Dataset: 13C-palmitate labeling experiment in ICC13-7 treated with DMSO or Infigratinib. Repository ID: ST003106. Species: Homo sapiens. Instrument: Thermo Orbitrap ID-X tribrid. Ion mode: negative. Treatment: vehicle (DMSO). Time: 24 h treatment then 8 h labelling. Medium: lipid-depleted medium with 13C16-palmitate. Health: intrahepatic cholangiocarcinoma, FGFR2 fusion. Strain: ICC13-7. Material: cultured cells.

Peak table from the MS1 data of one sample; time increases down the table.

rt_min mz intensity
16.22 129.019 1.7e5
16.22 116.928 1.4e5
16.24 94.981 1.7e6
16.25 140.012 1.1e6
16.25 173.009 7.0e5
16.25 100.986 3.2e5
16.25 129.019 1.5e5
16.25 105.000 9.6e4
16.28 76.970 6.8e5
16.28 78.959 4.3e5
16.29 173.009 6.3e5
16.29 100.986 3.4e5
16.29 144.975 1.5e5
16.29 133.014 1.4e5
16.32 94.981 1.7e6
16.33 140.012 1.0e6
16.33 173.009 5.5e5
16.33 100.986 3.2e5
16.37 140.012 1.0e6
16.37 105.000 4.6e5
16.37 175.016 3.4e5
16.37 144.975 1.6e5
16.37 129.019 1.0e5
16.41 173.009 4.3e5
16.41 100.986 3.5e5
16.41 116.928 1.6e5
16.41 144.975 1.6e5
16.41 112.052 1.1e5
16.43 94.981 1.7e6
16.43 76.970 6.8e5
16.44 175.043 4.8e5
16.44 144.975 1.6e5
16.44 133.014 1.1e5
16.47 140.012 6.1e5
16.48 173.009 3.3e5
16.48 175.016 2.4e5
16.50 76.970 7.0e5
16.50 78.959 4.1e5
16.52 140.012 8.1e5
16.52 175.043 3.2e5
16.52 100.986 3.0e5
16.52 173.009 2.8e5
16.52 144.975 1.6e5
16.56 175.043 3.1e5
16.56 175.016 2.0e5
16.58 76.970 7.2e5
16.58 100.986 3.1e5
16.58 116.929 1.9e5
16.58 104.004 1.2e5
16.60 140.012 7.0e5
16.60 144.975 1.4e5
16.62 78.959 4.0e5
16.63 100.986 2.8e5
16.63 173.009 1.9e5
16.63 175.016 1.4e5
16.66 100.986 3.0e5
16.66 104.004 9.9e4
16.67 140.012 6.4e5
16.67 105.000 4.4e5
16.67 173.009 1.8e5
16.70 76.970 6.8e5
16.70 579.027 2.2e5
16.71 116.929 1.4e5
16.74 76.970 7.3e5
16.74 140.012 5.0e5
16.74 112.052 1.2e5
16.75 116.929 1.8e5
16.78 140.012 4.6e5
16.78 96.970 4.6e5
16.78 124.007 1.7e5
16.82 212.075 7.1e5
16.82 78.959 3.6e5
16.83 140.012 6.5e5
16.83 105.000 4.2e5
16.83 116.929 2.1e5
16.83 144.975 1.3e5
16.86 76.970 7.3e5
16.86 100.986 3.3e5
16.87 100.986 3.4e5
16.87 173.009 1.3e5
16.90 212.075 8.0e5
16.90 89.024 1.7e5
16.91 140.012 4.5e5
16.91 175.043 2.7e5
16.91 144.975 1.2e5
16.94 90.971 2.9e5
16.94 116.929 1.9e5
16.95 140.012 4.5e5
16.95 144.975 1.2e5
16.98 76.970 7.2e5
16.98 112.052 1.1e5
17.00 116.929 2.0e5
17.02 105.000 4.2e5
17.02 140.012 4.1e5
17.02 426.022 1.1e5
17.04 175.043 5.0e5
17.08 100.986 3.6e5
17.08 140.012 3.3e5
17.11 76.970 7.2e5
17.11 140.012 4.0e5
17.11 89.024 1.8e5
17.13 140.012 3.2e5
17.13 175.043 2.3e5
17.13 100.986 1.2e5
17.16 212.075 8.4e5
17.16 76.970 7.5e5
17.17 140.012 4.0e5
17.17 116.929 2.1e5
17.21 140.012 2.8e5
17.25 76.970 7.7e5
17.25 105.000 4.0e5
17.26 140.012 3.5e5
17.31 100.986 3.6e5
17.31 116.929 2.3e5
17.34 175.043 5.3e5
17.34 105.000 3.9e5
17.40 140.012 2.5e5
17.40 175.043 2.1e5
17.43 90.971 3.1e5
17.44 175.043 5.1e5
17.44 140.012 3.3e5
17.47 76.970 7.1e5
17.47 96.970 7.0e5
17.47 134.895 2.9e5
17.47 98.967 2.5e5
17.47 124.007 1.5e5
17.49 116.929 3.4e5
17.57 105.000 3.8e5
17.57 140.012 2.9e5
17.58 140.012 2.2e5
17.58 100.986 9.9e4
17.61 175.043 4.7e5
17.61 140.012 2.5e5
17.61 209.009 9.7e4
17.63 100.986 3.6e5
17.63 116.929 1.8e5
17.63 194.906 1.7e5
17.63 112.052 9.8e4
17.66 116.929 4.9e5
17.66 175.043 4.7e5
17.66 140.012 2.5e5
17.67 175.043 2.1e5
17.70 116.929 5.9e5
17.70 100.986 3.6e5
17.70 140.012 2.5e5
17.75 116.928 5.8e5
17.76 116.929 2.6e5
17.79 76.970 6.8e5
17.79 140.012 2.5e5
17.79 134.895 1.4e5
17.81 116.929 7.1e5
17.81 175.043 4.9e5
17.81 194.906 2.8e5
17.90 140.012 1.7e5
17.90 172.958 1.1e5
17.90 100.986 9.8e4
17.93 94.981 1.7e6
17.93 76.970 7.1e5
17.93 105.000 3.4e5
17.94 100.986 3.4e5
17.94 194.906 2.9e5
17.94 116.929 2.5e5
17.97 172.958 1.0e5
17.99 116.929 5.6e5
17.99 140.012 2.2e5
17.99 191.020 1.1e5
18.02 212.075 8.6e5
18.02 175.043 5.0e5
18.03 175.043 2.1e5
18.03 194.906 1.2e5
18.03 100.986 1.0e5
18.06 175.043 4.9e5
18.08 100.986 3.6e5
18.11 76.970 7.0e5
18.11 175.043 5.2e5
18.11 134.895 1.7e5
18.15 140.012 1.9e5
18.17 140.012 1.5e5
18.20 105.000 3.4e5
18.20 194.906 2.0e5
18.20 191.020 1.4e5
18.20 193.026 1.0e5
18.21 175.043 5.0e5
18.21 140.012 1.9e5
18.21 172.958 1.0e5
18.25 76.970 7.1e5
18.25 90.971 3.6e5
18.25 116.928 2.9e5
18.25 173.104 2.6e5
18.26 175.043 2.2e5
18.26 140.012 1.5e5
18.26 116.928 1.3e5
18.26 100.986 1.2e5
18.26 191.020 1.1e5
18.29 140.012 1.7e5
18.30 194.906 1.3e5
18.30 116.929 1.1e5
18.33 173.104 1.1e6
18.33 76.970 7.3e5
18.33 90.971 3.6e5
18.33 100.986 3.5e5
18.33 116.929 2.6e5
18.33 131.083 1.2e5
18.35 175.043 5.0e5
18.38 173.104 1.5e6
18.38 191.020 1.7e5
18.38 140.012 1.7e5
18.38 134.895 1.0e5
18.39 116.929 2.6e5
18.42 193.026 1.0e5
18.43 116.929 1.1e5
18.46 116.929 2.2e5
18.46 195.086 1.5e5
18.46 172.958 1.1e5
18.46 194.906 9.9e4
18.48 100.986 3.1e5
18.48 140.012 1.3e5
18.48 144.975 1.0e5
18.50 191.020 1.8e5
18.52 175.043 5.2e5
18.52 193.026 1.2e5
18.54 76.970 7.0e5
18.54 100.986 3.5e5
18.54 90.971 3.3e5
18.54 131.083 3.0e5
18.54 105.000 2.9e5
18.54 174.108 1.6e5
18.54 140.012 1.5e5
18.60 191.020 1.9e5
18.62 195.086 1.6e5
18.64 131.083 2.9e5
18.64 140.012 1.2e5
18.64 116.929 1.0e5
18.67 175.043 5.0e5
18.67 90.971 3.4e5
18.68 193.026 1.1e5
18.71 89.024 1.5e5
18.71 195.086 1.4e5
18.71 174.108 1.1e5
18.72 116.929 2.2e5
18.72 172.958 1.3e5
18.75 76.970 7.2e5
18.76 173.104 1.1e6
18.76 175.043 2.1e5
18.76 116.929 1.0e5
18.79 212.075 8.0e5
18.79 100.986 3.5e5
18.79 116.929 2.2e5
18.79 140.012 1.2e5
18.81 194.906 1.2e5
18.83 94.981 1.7e6
18.83 76.970 6.9e5
18.88 105.000 3.0e5
18.89 173.104 8.4e5
18.89 175.043 2.0e5
18.89 193.026 1.2e5
18.92 76.970 7.4e5
18.92 140.012 1.2e5
18.92 195.086 9.8e4
18.96 105.000 2.8e5
18.96 191.020 2.6e5
18.96 116.929 2.4e5
18.96 193.026 2.0e5
18.98 175.043 5.0e5
19.01 76.970 7.4e5
19.02 173.104 1.4e6
19.05 100.986 3.5e5
19.05 140.012 1.1e5
19.10 90.971 3.5e5
19.11 116.929 2.6e5
19.14 173.104 1.0e6
19.14 191.020 2.7e5
19.14 105.000 2.7e5
19.15 173.104 5.2e5
19.18 76.970 7.1e5
19.20 173.104 8.9e5
19.20 116.928 1.1e5
19.23 175.043 5.3e5
19.28 94.981 1.7e6
19.28 76.970 7.2e5
19.28 175.043 5.1e5
19.28 100.986 3.9e5
19.28 191.020 2.8e5
19.28 116.929 2.7e5
19.28 194.906 1.9e5
19.29 193.026 1.9e5
19.29 172.958 1.5e5
19.29 140.012 1.0e5
19.37 90.971 3.8e5
19.38 191.020 2.5e5
19.38 194.906 9.8e4
19.41 76.970 7.1e5
19.41 173.104 6.8e5
19.41 194.906 1.9e5
19.41 140.012 1.0e5
19.43 175.043 5.4e5
19.43 191.020 1.6e5
19.43 100.986 1.1e5
19.46 90.971 3.9e5
19.46 116.929 2.7e5
19.46 105.000 2.6e5
19.46 193.026 1.8e5
19.47 175.043 2.0e5
19.47 116.929 1.1e5
19.50 212.075 8.1e5
19.50 76.970 7.4e5
19.50 191.020 2.6e5
19.50 172.958 1.4e5
19.50 505.988 1.0e5
19.52 173.104 6.1e5
19.52 100.986 3.9e5
19.52 194.906 2.2e5
19.55 193.026 1.9e5
19.56 173.104 3.2e5
19.56 175.043 2.0e5
19.59 175.043 5.3e5
19.61 173.104 5.7e5
19.64 105.000 2.6e5
19.65 194.906 2.4e5
19.65 116.928 1.2e5
19.68 175.043 5.2e5
19.68 172.958 1.5e5
19.70 100.986 4.2e5
19.73 76.970 7.1e5
19.74 116.929 3.1e5
19.74 175.043 2.0e5
19.74 100.986 1.2e5
19.74 193.026 9.9e4
19.77 173.104 4.2e5
19.77 78.959 2.7e5
19.79 100.986 4.7e5
19.79 175.043 2.1e5
19.82 96.970 3.5e5
19.82 194.906 2.5e5
19.82 191.020 2.2e5
19.83 172.958 1.5e5
19.83 116.929 1.2e5
19.86 175.043 5.4e5
19.86 173.104 4.2e5
19.86 90.971 3.7e5
19.86 144.975 9.6e4
19.88 194.906 2.5e5
19.88 100.986 1.2e5
19.91 76.970 7.1e5
19.91 78.959 3.0e5
19.92 116.929 3.1e5
19.92 175.043 2.1e5
19.92 191.020 1.4e5
19.95 96.970 4.9e5
19.95 134.895 2.2e5
19.95 172.958 1.2e5
19.97 175.043 5.1e5
19.97 100.986 4.6e5
19.97 173.104 3.9e5
19.97 116.928 1.2e5
20.00 76.970 7.5e5
20.00 78.959 3.0e5
20.00 105.000 2.5e5
20.01 100.986 1.3e5
20.06 175.043 2.1e5
20.06 191.020 1.2e5
20.06 116.928 1.2e5
20.09 90.971 3.6e5
20.09 78.959 3.1e5
20.11 175.043 5.2e5
20.11 100.986 4.7e5
20.11 173.104 3.3e5
20.11 116.929 3.0e5
20.11 194.906 2.4e5
20.11 191.020 1.7e5
20.11 172.958 1.6e5
20.11 144.975 1.3e5
20.11 193.026 1.1e5
20.13 76.970 7.0e5
20.15 116.928 1.2e5
20.18 100.986 4.8e5
20.18 90.971 3.7e5
20.18 78.959 3.1e5
20.19 100.986 1.6e5
20.19 116.928 1.3e5
20.22 100.986 4.9e5
20.22 116.929 3.0e5
20.22 105.000 2.2e5
20.22 191.020 1.4e5
20.22 172.958 1.4e5
20.24 175.043 5.2e5
20.24 173.104 3.0e5
20.24 194.906 2.4e5
20.24 116.929 1.2e5
20.24 144.975 1.2e5
20.27 212.075 7.8e5
20.27 100.986 5.2e5
20.27 96.970 4.2e5
20.27 90.971 3.7e5
20.27 116.929 2.9e5
20.28 173.104 1.8e5
20.28 100.986 1.6e5
20.28 194.906 1.4e5
20.31 76.970 7.3e5
20.31 173.104 2.7e5
